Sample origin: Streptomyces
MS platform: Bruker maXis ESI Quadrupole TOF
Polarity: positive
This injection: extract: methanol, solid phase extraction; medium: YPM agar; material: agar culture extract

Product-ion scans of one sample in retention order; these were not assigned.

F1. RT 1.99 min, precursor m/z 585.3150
peak_mz  intensity %
585.3171  100
467.2077  16
385.2021  13
568.2943  9
368.1743  9
439.2123  8
567.3073  7
525.2999  5
425.1967  5
386.2029  4

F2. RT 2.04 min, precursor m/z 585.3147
peak_mz  intensity %
585.3173  100
385.2032  15
467.2068  15
567.3057  10
425.1942  9
439.2144  9
368.1762  7
386.2061  7
568.2977  6
468.2103  5
350.1636  5
550.2761  5

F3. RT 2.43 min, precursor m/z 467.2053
peak_mz  intensity %
467.2068  100
449.1980  16
450.1993  13
324.1117  10
241.1145  6
285.1023  5

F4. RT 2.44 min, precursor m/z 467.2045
peak_mz  intensity %
467.2069  100
449.1971  18
324.1133  14
325.1170  6
241.1144  5
450.1980  4
239.0999  3
285.1013  3

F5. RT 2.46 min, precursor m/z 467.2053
peak_mz  intensity %
467.2066  100
449.1955  20
324.1147  9
450.1958  6
285.1049  4
451.2020  3
282.1011  3
241.1137  3
239.0968  3

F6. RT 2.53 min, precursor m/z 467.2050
peak_mz  intensity %
467.2072  100
449.1966  23
241.1130  7
450.1983  6
285.1009  6
324.1120  5
257.1074  2
267.0909  2
410.1851  2
239.0986  2
224.0871  2
451.2057  2
286.1053  2
389.1758  1
300.1148  1
325.1161  1
282.1039  1
407.1878  1

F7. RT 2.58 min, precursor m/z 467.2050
peak_mz  intensity %
467.2068  100
449.1957  27
450.2018  9
324.1111  8
241.1122  5

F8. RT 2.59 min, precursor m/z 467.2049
peak_mz  intensity %
467.2077  100
449.1971  20
324.1113  8
241.1112  7
450.1965  5
224.0853  5

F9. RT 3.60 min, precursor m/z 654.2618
peak_mz  intensity %
654.2645  100
537.2200  12
636.2528  11
554.1675  7
538.2230  6
295.0732  6
554.2516  5
619.2303  5
406.1417  4
606.2563  4
355.1140  4
591.2358  4
454.1494  4
637.2321  4
435.1283  3

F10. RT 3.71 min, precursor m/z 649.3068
peak_mz  intensity %
649.3088  100
647.2921  19

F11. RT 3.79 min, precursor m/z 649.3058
peak_mz  intensity %
649.3084  100
647.2933  12
645.2846  2

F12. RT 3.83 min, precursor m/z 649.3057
peak_mz  intensity %
649.3098  100
647.2927  20
645.2731  4

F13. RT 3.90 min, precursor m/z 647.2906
peak_mz  intensity %
647.2941  100
627.3329  2

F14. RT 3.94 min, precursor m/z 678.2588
peak_mz  intensity %
678.2629  100
536.1541  9
337.0460  5
676.2646  5
321.0483  4
319.0341  4
337.1948  3

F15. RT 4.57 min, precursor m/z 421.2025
peak_mz  intensity %
421.2042  100
377.1913  14
305.1084  12
403.1932  12
223.1061  9
239.0997  8
348.1509  6
360.1860  6
207.1110  6
406.1897  4
261.1203  4
349.1628  3
378.1924  3
265.1529  3
177.0772  3

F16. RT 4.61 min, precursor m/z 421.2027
peak_mz  intensity %
421.2043  100
403.1945  12
223.1057  10
377.1924  8
239.1006  7
196.0959  6
305.1098  5
348.1525  5
349.1597  5
277.1166  5
360.1893  4
265.1530  3
404.1986  3
261.1209  3
177.0792  2
378.1935  2
195.0739  2
222.0963  2
278.1223  2
205.0946  2
406.1949  2
178.0839  2
221.0891  2
210.0982  2
224.1083  2
207.1107  2

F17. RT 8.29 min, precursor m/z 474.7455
peak_mz  intensity %
146.0832  100
297.1328  55
193.0869  43
211.0970  37
164.0930  36
229.1077  35
349.1286  31
243.1013  28
321.1330  27
279.1227  24
185.0817  24
303.1217  23
285.1115  21
261.1111  20
175.0768  18
151.0771  18
145.1032  18
235.0963  15
233.1156  15
161.1340  14
267.1006  14
167.0723  13
247.1147  13
215.1060  12
331.1171  12
147.0860  12
173.0971  12
191.1069  12

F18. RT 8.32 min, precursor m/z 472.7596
peak_mz  intensity %
146.0832  100
297.1329  44
193.0868  39
229.1072  38
211.0971  29
164.0931  29
279.1228  29
349.1281  26
321.1326  26
285.1114  18
303.1228  18
147.0840  17
215.1074  16
243.1019  16
161.1345  15
145.1030  14
261.1133  14
167.0717  14
331.1169  14
151.0770  13
173.0973  13
181.1018  13
315.1429  12
217.0862  11
185.0817  11
267.1014  11
175.0759  11
191.1073  10

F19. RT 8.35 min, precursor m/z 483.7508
peak_mz  intensity %
186.0748  100
287.1093  10
297.1324  9
146.0832  8
187.0786  6
327.1421  6
309.1305  6
345.1504  5
193.0869  5
435.2491  4
229.1068  4
164.0943  4
279.1224  4
365.2423  3
211.0964  3
477.2985  3
303.1221  3
393.2393  3
179.1439  2
261.1129  2
315.1436  2
298.1353  2
419.2542  2
321.1321  2
373.1465  2

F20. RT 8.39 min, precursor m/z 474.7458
peak_mz  intensity %
146.0832  100
297.1323  48
229.1073  37
193.0870  34
164.0932  33
211.0975  31
349.1274  23
279.1233  19
321.1335  17
303.1219  17
261.1106  16
145.1037  15
285.1112  14
175.0754  12
161.1346  12
173.0974  12
243.1004  12
185.0824  11
267.1001  11
147.0836  10
165.0932  10
251.1270  9
155.0875  9
189.0925  9
191.1055  9
315.1430  9
151.0762  8
167.0715  8

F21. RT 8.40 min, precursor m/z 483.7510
peak_mz  intensity %
186.0748  100
287.1096  12
187.0778  10
146.0836  9
297.1323  8
327.1411  7
193.0868  7
345.1516  6
309.1302  6
229.1074  5
211.0979  4
435.2505  4
321.1295  4
288.1159  3
379.1338  3
261.1119  3
477.2953  3
365.2450  3
279.1244  3
185.0830  3
349.1269  3
303.1222  2
188.0796  2
397.1451  2
419.2561  2
164.0929  2
183.1165  2
233.1188  2

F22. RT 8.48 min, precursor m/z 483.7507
peak_mz  intensity %
186.0749  100
287.1099  17
146.0832  12
327.1415  10
309.1301  9
187.0785  8
345.1495  8
193.0866  8
229.1074  6
297.1335  6
279.1208  5
211.0966  5
477.3012  4
171.0655  4
437.2614  4
199.0744  4
188.0790  4
225.1630  4
185.1358  4
349.1309  4
419.2560  4
303.1228  4
397.1495  3
157.1011  3
280.1255  3
298.1360  3
365.2460  3
197.1357  3

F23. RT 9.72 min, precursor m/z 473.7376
peak_mz  intensity %
186.0747  100
287.1097  77
371.1674  31
345.1517  24
327.1384  15
169.1026  13
193.0871  12
288.1132  11
373.1452  11
147.0826  11
396.1741  9
175.0767  9
372.1708  8
215.1067  8
429.2087  8
181.1013  8
146.0827  8
167.0714  8
411.1984  7
173.0965  7
157.0680  7
457.2726  7
243.0834  6
149.0628  6
187.0779  6
269.0982  6
166.0777  6
346.1530  6

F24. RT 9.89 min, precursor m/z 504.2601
peak_mz  intensity %
504.2617  100
486.2511  17
502.3118  8
487.2487  4
241.0388  4

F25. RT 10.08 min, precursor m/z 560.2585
peak_mz  intensity %
560.2609  100

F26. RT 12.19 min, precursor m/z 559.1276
peak_mz  intensity %
559.1299  100
357.0695  11
266.9988  10
207.0335  9
356.0692  8
223.0648  8
267.9986  8
268.9969  8
355.0699  7
281.0510  6
282.0521  5
283.0485  5
209.0304  5
224.0656  3
358.0685  2
208.0349  2
285.0085  2
341.0150  2

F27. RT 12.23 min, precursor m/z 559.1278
peak_mz  intensity %
559.1299  100
356.0687  6
357.0677  6
223.0640  6
207.0327  6
282.0518  6
266.9986  5
355.0694  5
267.9998  5
281.0511  4
225.0445  3
224.0644  3
283.0494  3
208.0345  3
225.0605  3
268.9966  3
209.0309  3
358.0678  2
226.0623  2
300.0613  2
174.9528  1
359.0655  1
216.9409  1
284.0500  1
285.0114  1
227.0419  1
158.9650  1
190.9998  1

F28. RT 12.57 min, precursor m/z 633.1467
peak_mz  intensity %
633.1494  100
355.0691  11
266.9992  8
356.0703  7
357.0674  7
281.0510  6
223.0643  5
207.0334  5
267.9996  4
341.0175  4
282.0517  3
268.9970  3
342.0172  3
358.0675  3
224.0645  2
283.0488  2
343.0146  2
299.0610  2
208.0344  2
225.0630  1
209.0313  1
269.9985  1
147.0680  1
285.0100  1
225.0443  1
286.0092  1
191.0020  1
359.0267  1

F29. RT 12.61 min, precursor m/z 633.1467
peak_mz  intensity %
633.1495  100
355.0699  10
266.9998  7
357.0673  7
356.0702  6
281.0511  6
223.0647  5
341.0172  4
267.9992  4
207.0334  4
282.0520  3
268.9967  3
342.0186  2
283.0491  2
343.0148  2
224.0650  2
225.0623  2
358.0669  2
208.0335  1
285.0104  1
359.0664  1
299.0618  1
287.0071  1
344.0155  1
147.0675  1
149.0464  1
269.9969  1
209.0312  1

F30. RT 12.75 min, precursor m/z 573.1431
peak_mz  intensity %
573.1457  100
237.0805  19
281.0506  13
282.0519  11
283.0484  9
355.0686  8
239.0782  8
266.9996  8
356.0696  7
223.0648  6
357.0703  6
238.0810  5
267.9994  5
147.0672  4
342.0186  4
301.2119  4
207.0329  3
268.9954  3
207.0712  3
209.0288  3
358.0679  3
299.0630  3
225.0615  3
359.0684  2
328.9614  2
208.0390  2
224.0658  2
343.0170  2

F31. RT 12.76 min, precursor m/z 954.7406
peak_mz  intensity %
954.7457  100
200.9523  9
226.9551  5

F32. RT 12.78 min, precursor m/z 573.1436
peak_mz  intensity %
573.1449  100
237.0796  19
281.0504  14
282.0515  12
356.0703  10
283.0494  8
238.0799  8
266.9994  7
355.0691  7
223.0652  7
207.0330  6
357.0681  6
268.0009  5
268.9972  5
239.0779  5
299.0602  3
301.2136  3
358.0651  2
209.0301  2
341.0184  2
147.0668  2
342.0151  2
208.0706  2
284.0491  2
225.0615  2
221.0858  2
240.0789  2
208.0341  2

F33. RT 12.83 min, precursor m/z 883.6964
peak_mz  intensity %
883.7018  100
881.7034  50
411.1846  9
200.9537  9
226.9525  5
412.1853  5

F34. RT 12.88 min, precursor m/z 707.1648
peak_mz  intensity %
707.1685  100
355.0697  10
356.0702  7
341.0180  6
281.0514  6
266.9993  5
357.0682  5
342.0180  4
223.0646  4
343.0157  3
282.0521  3
267.9997  2
207.0336  2
283.0493  2
268.9975  2
358.0687  1
225.0614  1
224.0651  1
147.0679  1
430.0889  1
429.0880  1
359.0280  1
299.0620  1
208.0341  1
431.0872  1
371.1011  1
344.0151  1
285.0103  1

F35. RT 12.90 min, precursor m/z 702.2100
peak_mz  intensity %
355.0699  100
341.0180  51
281.0514  43
266.9993  35
223.0644  26
356.0705  25
207.0335  15
342.0185  14
357.0673  14
429.0881  12
282.0523  11
343.0155  9
359.0280  7
267.9992  7
371.1011  7
147.0680  7
299.0617  6
283.0485  5
268.9971  5
285.0092  5
297.0823  4
224.0652  4
221.0853  4
149.0471  4
208.0339  4
430.0884  3
225.0435  3
431.0857  3

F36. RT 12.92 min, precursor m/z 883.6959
peak_mz  intensity %
883.7024  100
881.7040  44
200.9526  5
881.7991  4
226.9527  4
336.9272  3

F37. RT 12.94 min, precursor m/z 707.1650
peak_mz  intensity %
707.1682  100
355.0699  15
356.0702  11
281.0513  10
266.9999  10
341.0181  9
342.0177  7
357.0677  6
223.0645  6
207.0327  6
343.0163  4
283.0496  4
282.0518  4
267.9992  4
268.9977  3
358.0689  3
224.0645  2
371.1023  2
430.0878  2
431.0875  2
147.0680  2
225.0600  2
226.9525  2
297.0838  2
429.0886  2
285.0080  2
359.0276  1
704.2093  1

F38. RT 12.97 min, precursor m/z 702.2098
peak_mz  intensity %
355.0690  100
281.0506  60
341.0179  53
266.9993  31
356.0699  25
207.0331  24
223.0643  23
357.0668  19
221.0859  16
342.0181  15
147.0674  15
282.0513  15
429.0887  14
359.0278  11
371.1024  10
268.9971  10
299.0616  9
267.9983  8
222.0874  7
226.9517  7
343.0159  6
283.0476  6
431.0849  5
430.0869  5
295.1043  5
149.0492  5
216.9395  5
285.0120  5

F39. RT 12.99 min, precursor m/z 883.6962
peak_mz  intensity %
883.7014  100
881.7045  44
200.9524  5
226.9516  5
881.6124  3
158.9660  3
336.9273  2

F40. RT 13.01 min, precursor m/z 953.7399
peak_mz  intensity %
953.7455  100
297.2974  4
445.3308  3
226.9529  3
311.3119  3
371.3174  3
158.9660  3
263.0947  3
179.0025  2

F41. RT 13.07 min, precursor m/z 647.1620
peak_mz  intensity %
647.1641  100
355.0696  15
266.9991  12
237.0797  12
356.0692  11
281.0512  9
357.0673  8
267.9995  5
282.0520  5
238.0802  5
341.0168  4
268.9976  4
283.0492  4
223.0644  4
239.0767  4
343.0144  4
207.0331  3
342.0184  3
358.0684  2
147.0679  2
359.0661  1
221.0842  1
225.0609  1
174.9548  1
224.0642  1
285.0093  1
209.0294  1
429.0896  1

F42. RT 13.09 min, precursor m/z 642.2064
peak_mz  intensity %
355.0697  100
237.0800  60
266.9993  49
281.0513  46
341.0179  31
356.0701  27
357.0680  16
223.0643  14
207.0331  12
238.0805  11
342.0181  9
267.9995  9
221.0850  9
282.0520  9
299.0620  7
285.0102  6
429.0880  6
283.0491  5
239.0775  5
343.0159  5
147.0675  5
371.1006  5
268.9968  4
224.0645  3
207.0698  3
359.0287  3
311.0973  3
358.0678  3

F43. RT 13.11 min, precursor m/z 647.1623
peak_mz  intensity %
647.1646  100
355.0695  15
237.0799  11
266.9993  9
357.0685  8
356.0700  7
281.0513  7
342.0187  5
238.0807  4
267.9993  4
341.0179  4
239.0780  4
282.0521  3
343.0154  3
283.0493  3
223.0641  3
358.0677  3
268.9969  3
207.0332  3
285.0089  2
221.0858  2
208.0341  2
174.9548  1
224.0663  1
359.0657  1
200.9526  1
163.0625  1
344.0168  1

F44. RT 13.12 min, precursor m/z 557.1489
peak_mz  intensity %
557.1513  100
281.0513  14
223.0638  11
266.9992  9
357.0685  9
282.0521  9
283.0479  8
216.9420  8
356.0709  8
355.0690  7
207.0332  7
267.9993  7
208.0337  6
268.9980  6
209.0309  6
341.0170  5
343.0130  5
224.0627  4
225.0606  3
190.9426  3
430.0873  3
221.0858  3
299.0636  3
174.9541  3
200.9530  3
222.0886  3
147.0676  3
148.9557  2

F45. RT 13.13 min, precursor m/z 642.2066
peak_mz  intensity %
355.0696  100
237.0798  71
266.9992  49
281.0513  44
356.0704  32
341.0181  32
223.0642  17
357.0671  15
207.0331  15
238.0805  14
267.9996  12
282.0515  12
221.0848  11
342.0179  10
285.0096  8
239.0764  8
283.0492  8
343.0138  7
429.0882  7
147.0684  7
268.9984  7
207.0704  6
299.0616  5
359.0264  5
371.1024  5
358.0705  4
430.0895  3
311.0998  3

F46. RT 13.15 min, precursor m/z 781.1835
peak_mz  intensity %
781.1870  100
355.0695  20
341.0174  10
281.0514  10
356.0704  8
357.0674  7
266.9990  6
223.0643  4
342.0177  4
282.0518  3
343.0153  3
283.0489  3
207.0334  2
429.0884  2
267.9994  2
371.1014  2
147.0677  2
358.0685  1
268.9966  1
431.0856  1
430.0888  1
359.0280  1
299.0616  1
372.1007  1
221.0856  1
224.0650  1
285.0099  1
225.0615  1

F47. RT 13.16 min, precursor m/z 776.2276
peak_mz  intensity %
355.0698  100
281.0515  54
341.0176  54
266.9995  32
356.0708  27
223.0645  21
357.0670  17
429.0883  15
342.0180  13
282.0515  12
207.0336  11
371.1007  11
343.0154  9
147.0679  8
299.0617  7
283.0482  7
267.9992  7
359.0288  6
285.0100  5
224.0643  5
430.0889  5
415.0355  5
268.9979  4
221.0853  4
297.0830  4
372.1012  3
431.0877  3
358.0680  3

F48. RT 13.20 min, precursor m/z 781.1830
peak_mz  intensity %
781.1865  100
355.0695  24
281.0514  16
356.0699  13
341.0174  11
357.0672  11
266.9993  9
282.0512  8
342.0180  6
223.0647  5
283.0483  5
207.0341  5
343.0159  5
429.0891  4
371.1006  4
267.9994  4
430.0882  4
224.0644  3
359.0262  3
147.0683  2
372.1015  2
299.0610  2
221.0865  2
358.0703  2
415.0334  2
268.9987  2
225.0432  2
226.9533  2

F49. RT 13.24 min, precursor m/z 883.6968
peak_mz  intensity %
883.7004  100
881.7040  51
200.9525  3
783.6898  2
520.3909  2
226.9518  2
158.9670  2
336.9275  2
267.1055  2
771.6675  2

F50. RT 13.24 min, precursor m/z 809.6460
peak_mz  intensity %
226.9545  100
200.9524  96
336.9274  78
158.9660  71
193.0543  69
770.6810  65
698.6202  60

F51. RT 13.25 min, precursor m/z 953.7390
peak_mz  intensity %
953.7443  100
297.2957  4
530.4304  4
311.3126  4
531.4299  3
226.9519  2
445.3322  2
264.0970  2
432.2842  2
179.0011  2
200.9535  2
237.0786  2
529.4273  2
520.3236  2
951.7306  2
